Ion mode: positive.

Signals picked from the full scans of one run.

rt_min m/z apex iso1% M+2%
7.04 137.998 6.1e0 - -
7.04 149.965 6.1e0 - -
7.06 113.012 6.1e0 - -
7.08 115.965 2.0e1 - -
7.08 130.006 1.6e1 - -
7.08 111.520 9.1e0 - -
7.09 100.509 1.9e1 - -
7.09 184.981 1.7e1 - -
7.09 159.964 1.7e1 - -
7.09 143.962 1.6e1 - -
7.09 715.074 1.8e1 - -
7.10 330.075 2.3e1 - -
7.11 102.013 1.6e1 - -
7.12 169.980 1.9e1 - -
7.13 712.211 1.5e1 - -
7.13 156.967 1.4e1 - -
7.14 100.009 9.8e0 - -
7.15 365.142 4.6e1 - -
7.15 374.288 3.2e1 - -
7.15 424.158 2.0e1 - -
7.15 764.272 7.4e0 - -
7.15 603.425 7.1e0 - -
7.15 475.327 6.1e0 - -
7.16 149.133 4.9e1 - -
7.16 196.147 2.1e1 - -
7.17 307.090 4.2e1 - -
7.17 167.143 1.3e1 - -
7.19 133.099 1.2e1 - -
7.20 139.988 1.3e1 - -
7.21 241.886 1.4e1 - -
7.22 141.962 4.5e1 - -
7.22 557.156 2.0e1 - -
7.23 241.889 1.6e1 - -
7.24 182.976 1.6e1 - -
7.25 142.970 7.1e0 - -
7.26 115.967 2.4e1 - -
7.26 182.981 1.9e1 - -
7.26 145.933 1.6e1 - -
7.27 112.960 1.8e1 - -
7.28 110.018 3.3e1 - -
7.29 142.968 6.1e0 - -
7.31 111.983 3.1e1 - -
7.31 117.934 8.3e0 - -
7.32 145.929 1.5e1 - -
7.32 100.011 8.1e0 - -
7.32 112.985 6.1e0 - -
7.32 116.971 5.1e0 - -
7.33 139.986 1.7e1 - -
7.34 141.961 4.7e1 - -
7.34 160.966 5.1e0 - -
7.35 114.970 1.3e1 - -
7.35 137.991 1.1e1 - -
7.35 147.970 7.9e0 - -
7.37 111.519 1.6e1 - -
7.38 171.998 1.8e1 - -
7.38 303.880 1.5e1 - -
7.38 139.018 8.1e0 - -
7.39 169.977 2.1e1 - -
7.40 158.001 3.1e1 - -
7.40 154.988 2.6e1 - -
7.40 226.181 2.1e1 - -
7.40 331.082 1.0e1 - -
7.40 449.242 8.7e0 - -
7.42 137.982 1.3e1 - -
7.42 156.989 1.1e1 - -
7.42 129.951 9.1e0 - -
7.45 156.969 1.5e1 - -
7.46 112.016 4.0e1 - -
7.46 303.899 5.1e0 - -
7.47 126.962 1.0e1 - -
7.47 116.977 5.1e0 - -
7.48 112.961 2.1e1 - -
7.48 115.965 2.0e1 - -
7.48 236.941 1.0e1 - -
7.48 100.014 8.1e0 - -
7.48 138.983 7.6e0 - -
7.48 182.978 1.9e1 - -
7.48 112.958 1.5e1 - -
7.49 110.020 2.6e1 - -
7.49 111.522 1.4e1 - -
7.50 176.969 5.1e0 - -
7.51 241.888 1.9e1 - -
7.52 154.992 1.8e1 - -
7.52 169.980 1.6e1 - -
7.52 171.993 1.5e1 - -
7.52 102.017 1.1e1 - -
7.52 183.131 7.1e0 - -
7.53 131.969 7.4e0 - -
7.54 323.080 3.2e1 - -
7.54 100.511 2.2e1 - -
7.54 115.968 1.9e1 - -
7.54 113.017 1.1e1 - -
7.55 147.116 4.0e1 - -
7.55 238.064 1.8e1 - -
7.56 186.957 4.6e1 - -
7.56 211.130 1.1e1 - -
7.57 613.295 2.7e1 - -
7.57 156.963 1.2e1 - -
7.57 143.958 1.1e1 - -
7.58 354.237 4.6e1 - -
